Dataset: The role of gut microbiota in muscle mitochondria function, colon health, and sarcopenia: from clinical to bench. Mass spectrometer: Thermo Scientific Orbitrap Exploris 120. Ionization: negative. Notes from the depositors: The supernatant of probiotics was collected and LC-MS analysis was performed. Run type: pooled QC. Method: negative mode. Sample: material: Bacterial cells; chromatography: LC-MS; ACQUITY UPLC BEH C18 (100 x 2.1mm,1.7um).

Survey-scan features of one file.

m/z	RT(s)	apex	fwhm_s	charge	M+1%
240.1	160	6.1e5	6	-	-
458.2	160	5.4e5	5	-	-
363.2	160	4.8e5	4	-	-
445.2	160	4.7e5	5	-	-
538.3	160	4.3e5	6	-	-
404.2	160	4.3e5	7	-	-
324.2	160	1.7e6	3	-	-
374.1	160	1.6e6	3	-	-
461.2	160	1.3e6	3	-	-
499.2	160	1.2e6	2	-	-
252.1	160	1.0e6	8	-	-
237.1	160	7.8e5	3	-	-
371.2	160	7.3e5	3	-	-
500.2	160	7.2e5	3	-	-
470.2	160	6.6e5	4	-	-
352.1	160	4.3e5	8	-	-
542.3	160	3.1e5	7	-	-
133.1	161	2.6e6	3	-	-
241.1	161	2.1e6	3	-	-
158.1	161	1.9e6	4	-	-
482.2	161	1.2e6	8	-	-
637.4	161	7.6e5	3	-	-
261.1	161	3.2e5	3	-	-
403.2	162	1.7e6	2	-	-
157.1	162	1.5e6	4	-	-
283.1	162	1.3e6	4	-	-
763.5	162	1.2e6	3	1	43
284.2	162	7.7e5	3	-	-
155.1	162	7.1e5	5	-	-
520.3	162	6.9e5	4	-	-
439.2	162	6.7e5	4	-	-
498.3	162	6.2e5	9	-	-
361.1	162	5.7e5	3	-	-
690.4	162	5.5e5	5	-	-
409.2	162	4.6e5	9	-	-
405.2	162	2.0e6	3	-	-
146.0	162	1.6e6	3	-	-
322.1	162	1.2e6	3	-	-
438.2	162	6.5e5	7	-	-
414.2	162	3.6e5	8	-	-
171.1	162	3.5e5	3	-	-
329.1	163	2.3e6	3	-	-
277.1	163	1.3e6	4	-	-
307.1	163	1.2e6	6	-	-
546.3	163	1.2e6	2	-	-
250.1	163	1.1e6	3	-	-
76.4	163	2.0e5	3	-	-
196.1	163	1.6e5	3	-	-
477.3	164	4.2e5	8	-	-
190.1	164	2.0e5	6	-	-
278.1	164	2.0e6	5	-	-
153.0	164	1.2e6	4	-	-
246.1	164	8.7e5	3	-	-
627.4	164	4.5e5	5	1	43
503.3	164	2.6e5	4	-	-
699.4	164	1.8e5	4	-	-
268.2	166	1.2e6	3	-	-
260.1	166	7.4e5	3	-	-
272.2	166	1.7e6	4	-	-
261.1	166	1.7e6	3	-	-
231.9	166	1.6e6	3	-	-
377.2	166	1.3e6	3	-	-
373.2	166	1.3e6	3	1	18
338.1	166	1.2e6	3	-	-
103.0	166	1.0e6	3	-	-
247.2	166	8.5e5	3	-	-
480.3	166	7.4e5	3	1	21
316.1	166	4.8e5	3	-	-
98.0	166	4.7e5	25	-	-
447.2	166	4.6e5	5	-	-
340.1	166	3.5e5	5	-	-
423.2	166	3.4e5	3	-	-
379.2	166	3.4e5	5	-	-
485.2	166	3.3e5	8	-	-
99.0	166	2.9e5	9	-	-
183.1	166	2.6e5	5	-	-
249.1	166	2.3e5	3	-	-
184.1	166	1.7e5	5	-	-
750.5	166	1.4e5	5	-	-
86.0	166	1.3e5	5	-	-
186.1	166	9.4e4	5	-	-
367.1	167	1.6e6	5	-	-
390.2	167	1.6e6	2	-	-
551.3	167	1.5e6	4	1	28
413.2	167	1.5e6	7	-	-
492.3	167	1.3e6	4	1	29
407.2	167	1.3e6	3	-	-
282.1	167	1.3e6	3	-	-
376.2	167	1.2e6	3	-	-
283.2	167	1.2e6	3	-	-
270.1	167	1.0e6	3	-	-
181.1	167	8.7e5	3	-	-
357.2	167	8.3e5	3	-	-
359.2	167	7.6e5	2	-	-
221.1	167	6.5e5	4	-	-
476.3	167	5.9e5	3	-	-
292.1	167	5.7e5	3	-	-
601.4	167	4.6e5	3	-	-
331.1	167	4.3e5	4	-	-
446.2	167	3.6e5	3	-	-
491.2	167	3.6e5	3	-	-
497.3	167	2.7e5	4	-	-
588.3	167	2.7e5	3	-	-
788.5	167	2.6e5	3	-	-
117.0	167	2.0e5	5	-	-
234.0	167	1.4e5	3	-	-
144.0	168	2.4e6	4	-	-
277.1	168	2.3e6	8	-	-
304.0	168	1.9e6	3	-	-
126.0	168	1.3e6	4	-	-
255.2	168	7.4e5	17	-	-
322.1	168	7.4e5	4	-	-
618.3	168	1.8e5	3	-	-
114.0	168	2.3e6	3	-	-
172.1	168	1.0e6	4	-	-
301.1	168	9.0e5	4	-	-
70.0	168	3.3e5	3	-	-
290.1	168	2.9e5	3	-	-
749.5	168	2.5e5	7	-	-
349.1	169	1.6e6	3	-	-
274.0	169	1.5e6	3	-	-
366.2	169	1.5e6	4	-	-
224.1	169	9.5e5	3	-	-
512.3	169	9.3e5	3	-	-
431.2	169	6.3e5	4	-	-
167.1	169	4.2e5	3	-	-
498.3	169	3.7e5	7	-	-
421.1	169	2.6e5	3	-	-
583.3	169	2.5e5	5	-	-
326.1	169	1.2e5	5	-	-
545.3	170	2.0e6	6	1	32
281.1	170	1.3e6	4	-	-
623.3	170	5.5e5	3	-	-
283.3	170	4.7e5	7	-	-
665.4	170	2.6e5	5	1	37
141.0	170	7.3e5	12	-	-
442.2	170	4.5e5	3	-	-
570.2	170	2.4e5	4	-	-
758.5	170	2.0e5	3	-	-
515.2	170	1.6e5	9	-	-
169.1	170	1.1e5	5	-	-
241.1	171	1.8e6	4	-	-
564.2	171	1.5e6	3	1	25
264.1	171	1.3e6	3	1	11
72.3	171	1.3e6	3	-	-
441.2	171	8.4e5	9	-	-
443.2	171	5.6e5	3	-	-
979.5	171	5.1e5	3	-	-
475.2	171	3.9e5	6	-	-
72.4	171	3.8e5	5	-	-
587.3	171	3.3e5	5	-	-
556.3	171	2.1e5	4	-	-
313.1	171	1.4e5	7	-	-
263.1	171	1.1e5	5	-	-
207.1	172	2.6e6	6	-	-
391.1	172	1.9e6	3	1	33
364.1	172	1.7e6	3	-	-
455.3	172	1.7e6	3	1	30
473.2	172	9.2e5	3	-	-
470.3	172	8.0e5	3	-	-
472.2	172	7.3e5	3	-	-
74.0	172	7.2e5	4	-	-
617.3	172	7.2e5	3	-	-
661.3	172	6.6e5	7	-	-
956.4	172	6.0e5	3	-	-
606.3	172	5.2e5	3	1	40
182.0	172	4.8e5	4	-	-
524.3	172	4.5e5	4	-	-
603.3	172	4.2e5	4	1	35
624.3	172	4.0e5	5	-	-
209.1	172	4.0e5	3	-	-
362.1	172	3.9e5	3	-	-
611.0	172	3.5e5	3	-	-
692.3	172	2.8e5	3	-	-
542.3	172	2.6e5	4	-	-
522.2	172	2.5e5	4	-	-
671.3	172	2.5e5	5	-	-
742.4	172	2.1e5	4	-	-
695.3	172	1.5e5	4	-	-
718.3	172	1.1e5	3	-	-
150.0	172	1.5e6	4	-	-
111.0	172	8.3e5	4	1	14
272.1	172	6.6e5	4	-	-
100.0	172	6.3e5	3	-	-
477.1	172	4.3e5	5	-	-
356.2	172	4.1e5	3	-	-
291.0	172	2.7e5	3	-	-
195.1	172	2.7e5	3	-	-
297.2	172	1.5e5	5	-	-
102.0	173	2.3e6	5	-	-
516.3	173	2.1e6	5	-	-
142.1	173	1.8e6	3	-	-
270.1	173	1.0e6	3	-	-
429.0	173	8.2e5	3	-	-
599.3	173	5.4e5	4	1	57
602.3	173	4.4e5	3	-	-
404.2	173	3.3e5	7	-	-
593.2	173	3.0e5	3	-	-
432.2	173	2.1e5	7	-	-
675.2	173	1.8e5	4	-	-
